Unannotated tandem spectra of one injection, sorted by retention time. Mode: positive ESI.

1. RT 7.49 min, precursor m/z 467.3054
(89.0603, 22) (99.1164, 9) (103.0646, 9) (121.1054, 9) (133.0839, 13) (141.1650, 8) (144.0786, 10) (144.0983, 8) (147.1052, 15) (149.1333, 8) (206.1323, 8) (223.0685, 8) (228.1206, 8) (235.1525, 10) (299.1632, 8) (299.2894, 10) (352.2017, 10) (382.3296, 9) (434.8032, 8) (465.3217, 8) (465.3656, 8) (467.3032, 100)

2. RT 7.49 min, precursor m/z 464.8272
(89.0619, 74) (103.0732, 83) (128.1046, 69) (133.0840, 74) (142.8960, 46) (147.1014, 75) (152.0949, 39) (161.1161, 100) (197.0774, 59) (228.1265, 94) (328.8654, 40) (333.1831, 73) (351.1914, 48) (369.3089, 67) (383.3052, 74) (383.3315, 49) (414.3763, 42) (419.2241, 57) (456.3129, 76) (456.8188, 42) (463.2467, 49) (463.2822, 49)

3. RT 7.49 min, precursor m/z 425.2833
(89.0596, 18) (109.0971, 12) (133.0845, 15) (149.0461, 11) (163.1512, 12) (177.1118, 23) (185.1328, 14) (201.1266, 9) (217.1891, 11) (219.0684, 7) (221.1372, 11) (222.8794, 11) (229.2131, 15) (235.2105, 11) (248.2120, 11) (361.2084, 8) (362.1659, 8) (373.2166, 10) (397.3245, 9) (405.3383, 8) (406.3185, 8) (425.2854, 100)

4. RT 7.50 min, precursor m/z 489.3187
(89.0620, 30) (111.0832, 27) (117.0883, 24) (133.0844, 53) (183.1030, 50) (190.1184, 40) (191.1284, 24) (206.1341, 26) (214.0106, 30) (235.1537, 26) (240.2281, 28) (243.2332, 25) (249.1561, 30) (254.2561, 32) (287.2479, 26) (407.2955, 26) (467.0056, 27) (473.3747, 27) (487.1378, 26) (487.1730, 35) (487.2739, 29) (489.3229, 100)

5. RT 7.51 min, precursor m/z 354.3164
(77.0069, 7) (95.0141, 5) (113.0751, 4) (113.1300, 6) (127.0994, 7) (135.1261, 5) (145.1047, 5) (147.0814, 5) (153.1105, 6) (207.0142, 5) (228.1232, 4) (228.1396, 5) (310.3475, 5) (313.2960, 13) (315.3008, 5) (331.3000, 36) (332.2976, 7) (333.2988, 5) (336.2900, 4) (352.3199, 4) (352.4059, 6) (354.3159, 100)

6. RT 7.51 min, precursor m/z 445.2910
(90.0611, 10) (109.1024, 25) (123.1158, 10) (132.1083, 10) (135.1128, 19) (137.1309, 11) (149.1290, 18) (163.1515, 27) (175.1494, 16) (191.1794, 76) (203.1774, 14) (206.1983, 13) (217.1922, 27) (221.1918, 11) (233.2250, 16) (345.9865, 11) (407.3687, 13) (420.2208, 13) (425.3726, 100) (426.3824, 28) (443.3879, 36) (445.2937, 85)

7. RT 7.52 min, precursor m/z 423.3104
(89.0583, 47) (90.0623, 92) (101.0678, 58) (111.1162, 49) (123.1130, 51) (125.0945, 49) (145.1030, 41) (152.0584, 51) (189.1618, 65) (191.1802, 98) (203.1768, 48) (205.1965, 98) (213.1661, 61) (233.1854, 100) (240.2355, 48) (247.2034, 42) (255.2063, 54) (259.1975, 60) (283.2305, 44) (354.1740, 42) (393.2071, 47) (407.3509, 77)

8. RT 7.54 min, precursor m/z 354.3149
(113.0786, 14) (129.0717, 9) (147.0835, 7) (154.1036, 9) (169.1242, 8) (228.1471, 5) (230.1215, 8) (295.2792, 14) (296.2782, 8) (313.2913, 39) (331.3039, 38) (332.3021, 20) (332.7132, 3) (333.3007, 6) (336.2983, 12) (337.3362, 8) (338.3457, 8) (352.3440, 6) (352.3891, 5) (354.3173, 100)

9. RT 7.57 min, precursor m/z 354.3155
(89.0437, 9) (95.0164, 6) (97.0433, 6) (100.0626, 5) (101.0424, 5) (102.0633, 11) (113.0792, 12) (128.0921, 7) (131.0908, 14) (148.0849, 6) (177.1729, 7) (227.2140, 4) (295.2789, 4) (313.2884, 12) (315.3106, 4) (331.3036, 44) (332.2993, 8) (333.3029, 5) (337.3067, 5) (338.3008, 4) (352.3989, 10) (354.3157, 100)

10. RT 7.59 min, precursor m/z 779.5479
(117.0909, 4) (173.1350, 5) (205.1418, 5) (209.9178, 5) (263.2086, 6) (308.2192, 7) (317.9396, 3) (333.2061, 4) (357.2599, 4) (393.3196, 3) (394.2014, 4) (468.2423, 3) (575.8714, 4) (579.3464, 4) (606.8893, 3) (672.4266, 4) (691.4980, 5) (713.3599, 6) (733.2949, 4) (776.4951, 8) (777.5206, 12) (779.5478, 100)

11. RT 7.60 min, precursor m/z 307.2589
(97.1015, 12) (109.0999, 11) (121.0983, 3) (125.0969, 4) (135.1158, 4) (140.0793, 5) (151.1476, 2) (161.1344, 6) (170.8758, 2) (191.1745, 6) (200.8501, 4) (209.1496, 7) (210.1898, 5) (233.1819, 3) (243.2053, 4) (260.0521, 5) (261.2694, 2) (262.2531, 3) (289.2585, 4) (305.1546, 4) (305.3056, 9) (307.2587, 100)

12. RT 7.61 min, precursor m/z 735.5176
(133.0843, 2) (175.1323, 1) (182.9095, 2) (200.0957, 2) (216.1018, 2) (217.0779, 2) (260.1279, 2) (297.8556, 2) (324.1236, 2) (335.2204, 2) (504.3578, 2) (507.3318, 2) (530.2687, 2) (642.3831, 2) (651.4414, 2) (663.9416, 2) (665.2647, 2) (679.8530, 2) (681.4532, 3) (731.5831, 2) (733.4954, 3) (735.5235, 100)

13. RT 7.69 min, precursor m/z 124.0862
(123.0693, 4) (123.0914, 10) (123.1219, 5) (124.0857, 100)

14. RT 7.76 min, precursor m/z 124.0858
(97.0775, 9) (124.0855, 100)

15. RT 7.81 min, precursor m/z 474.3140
(98.9841, 35) (103.0746, 61) (129.0900, 36) (145.1194, 29) (161.1172, 28) (162.0759, 43) (177.1129, 57) (189.1276, 30) (199.1691, 28) (205.1441, 25) (213.1085, 28) (233.1493, 26) (257.2477, 26) (273.1578, 32) (274.3356, 37) (290.1713, 28) (293.1872, 28) (343.9887, 32) (375.2410, 28) (451.3555, 67) (471.3645, 100) (472.3644, 91)

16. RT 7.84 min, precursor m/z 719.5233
(105.0772, 7) (113.1282, 6) (115.0738, 7) (187.1341, 6) (203.1108, 6) (250.1861, 6) (273.2853, 9) (289.1680, 7) (294.2096, 7) (333.1921, 7) (347.2611, 7) (363.1856, 6) (371.2228, 6) (384.3178, 6) (395.4813, 7) (599.4642, 6) (613.3210, 7) (621.3491, 9) (651.3786, 7) (716.5031, 9) (716.5502, 9) (719.5236, 100)

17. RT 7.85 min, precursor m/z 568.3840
(127.1514, 7) (133.0840, 8) (135.1036, 7) (143.1294, 9) (177.1108, 8) (190.9603, 8) (192.1352, 9) (228.1161, 8) (243.1639, 13) (243.2389, 10) (301.1653, 9) (310.3169, 11) (329.1733, 8) (360.2469, 7) (361.7576, 7) (379.2610, 7) (390.3375, 13) (548.4146, 8) (556.3507, 10) (566.3817, 7) (566.4468, 15) (568.3840, 100)

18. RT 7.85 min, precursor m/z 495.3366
(117.0618, 11) (148.1012, 13) (177.1183, 26) (188.1235, 13) (191.1223, 17) (195.1204, 18) (220.0538, 18) (249.1632, 22) (288.0857, 14) (292.2235, 13) (342.0087, 17) (369.2700, 14) (397.2965, 12) (401.0473, 12) (401.8129, 14) (403.2208, 15) (435.2833, 13) (437.2531, 15) (437.4284, 18) (456.2909, 10) (466.2556, 10) (495.3409, 100)

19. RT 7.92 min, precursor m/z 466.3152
(133.0910, 32) (153.0506, 46) (189.0733, 31) (197.2321, 23) (201.1729, 52) (224.0612, 31) (228.1213, 31) (228.8153, 23) (248.0286, 29) (281.1976, 15) (299.8393, 37) (306.8217, 6) (309.9772, 25) (333.0915, 19) (353.8051, 14) (402.8164, 19) (439.2402, 17) (463.4079, 24) (464.3903, 32) (464.4461, 33) (464.5020, 28) (466.3188, 100)

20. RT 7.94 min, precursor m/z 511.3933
(103.0737, 26) (121.0593, 11) (147.0426, 12) (161.0978, 10) (163.1148, 11) (175.1091, 16) (175.1366, 10) (187.1012, 10) (193.1477, 12) (215.9810, 12) (228.1164, 10) (249.9621, 9) (256.8913, 12) (261.2199, 100) (262.2189, 31) (319.2617, 53) (320.2652, 20) (355.2864, 11) (455.3192, 10) (508.5600, 11) (508.5894, 18) (509.3350, 13)

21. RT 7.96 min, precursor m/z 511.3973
(97.1001, 21) (115.0747, 19) (133.0616, 20) (147.0770, 18) (159.1220, 15) (163.1115, 19) (175.1061, 27) (175.1301, 18) (177.1246, 15) (178.1415, 14) (185.1920, 17) (193.1176, 14) (251.1540, 14) (261.2187, 100) (262.2255, 91) (319.2662, 78) (373.2133, 18) (391.1949, 21) (415.2977, 19) (416.3138, 16) (506.3757, 14) (508.5776, 28)

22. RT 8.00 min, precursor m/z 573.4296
(85.0983, 11) (127.1486, 11) (133.0843, 19) (184.8878, 9) (202.1296, 10) (213.1056, 9) (228.1022, 8) (228.1358, 12) (233.0799, 8) (265.1612, 8) (289.1678, 9) (295.0583, 8) (311.1994, 10) (418.9560, 11) (427.3134, 10) (463.7591, 9) (537.3144, 9) (538.8290, 8) (570.4225, 11) (571.3586, 8) (571.5868, 11) (573.4301, 100)

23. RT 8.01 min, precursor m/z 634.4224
(172.1740, 10) (175.1286, 7) (177.1071, 12) (206.8925, 9) (240.1822, 9) (257.2226, 6) (294.2167, 8) (333.1854, 8) (338.2329, 8) (338.7338, 8) (377.2107, 8) (387.2368, 7) (413.9194, 6) (463.7569, 8) (514.3166, 7) (583.0385, 8) (624.9337, 7) (631.4025, 7) (631.4722, 60) (631.9540, 11) (632.4719, 54) (634.4200, 100)

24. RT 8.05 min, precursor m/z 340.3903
(233.2254, 3) (288.1311, 3) (292.0187, 3) (322.2766, 3) (323.0457, 4) (338.2803, 3) (338.3445, 14) (340.3896, 100)

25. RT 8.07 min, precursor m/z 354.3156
(97.0475, 3) (101.0295, 3) (113.0764, 4) (128.0483, 3) (129.1352, 4) (132.0846, 3) (147.0857, 3) (157.1045, 3) (205.1555, 3) (221.9191, 3) (228.1196, 3) (288.9838, 3) (291.0672, 3) (295.2881, 8) (313.2893, 14) (313.3182, 5) (314.2928, 8) (331.3003, 53) (332.3040, 18) (336.3062, 6) (336.4088, 4) (354.3160, 100)

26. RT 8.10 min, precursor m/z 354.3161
(75.0266, 6) (77.0059, 11) (97.0460, 5) (98.9877, 6) (99.0618, 11) (102.0471, 4) (111.1183, 4) (113.0765, 11) (139.9827, 4) (140.0942, 9) (169.1378, 6) (186.1331, 5) (228.1237, 8) (311.2800, 4) (313.2873, 21) (331.3022, 72) (332.0896, 4) (332.3003, 8) (333.3028, 4) (336.3066, 7) (339.0518, 5) (354.3161, 100)

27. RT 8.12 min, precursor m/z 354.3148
(97.0475, 6) (99.0607, 8) (100.0601, 5) (111.0638, 6) (113.0768, 30) (127.0938, 5) (128.0950, 5) (145.1099, 7) (147.0821, 10) (159.1213, 6) (227.1260, 5) (267.2492, 6) (294.1363, 5) (313.2880, 17) (313.3676, 9) (314.2874, 5) (331.3006, 63) (332.3045, 16) (332.3360, 7) (337.3058, 5) (352.3857, 5) (354.3176, 100)

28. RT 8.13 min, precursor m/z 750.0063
(177.1121, 28) (223.1480, 15) (228.1220, 35) (230.1127, 16) (254.2405, 15) (282.0468, 16) (333.2415, 15) (378.2953, 14) (386.2587, 15) (425.7875, 18) (479.2381, 18) (499.3629, 18) (565.3345, 18) (578.4213, 17) (693.4799, 17) (708.9614, 15) (719.4847, 21) (746.4571, 18) (747.1127, 16) (747.5210, 53) (748.0405, 32) (750.0049, 100)

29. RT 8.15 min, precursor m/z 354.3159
(95.0143, 8) (99.0644, 20) (101.0420, 8) (102.0462, 6) (113.0744, 11) (118.0732, 5) (127.0810, 4) (129.0763, 8) (145.1058, 9) (147.0778, 7) (177.1310, 6) (228.1275, 4) (241.2134, 6) (267.2595, 8) (313.2892, 13) (314.2940, 8) (331.3008, 75) (332.3036, 15) (336.3053, 7) (350.3270, 5) (351.2998, 5) (354.3171, 100)

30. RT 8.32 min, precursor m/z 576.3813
(76.0766, 5) (85.1002, 8) (87.0433, 5) (97.1013, 6) (117.0925, 7) (141.1611, 5) (177.1092, 6) (197.1310, 6) (205.1374, 6) (254.1480, 7) (254.2916, 7) (294.1780, 5) (298.3499, 11) (309.1897, 6) (326.3820, 5) (333.1872, 6) (342.6939, 7) (421.2448, 7) (507.8135, 9) (572.9161, 7) (573.9111, 12) (576.3857, 100)

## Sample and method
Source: Homo sapiens
Instrument: maXis
Study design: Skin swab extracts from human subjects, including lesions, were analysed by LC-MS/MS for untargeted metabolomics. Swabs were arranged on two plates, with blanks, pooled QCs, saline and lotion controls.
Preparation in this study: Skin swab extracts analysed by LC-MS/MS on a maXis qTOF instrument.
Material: skin swab extract
Project: skin swabs
Keywords: skin swabs, lesions
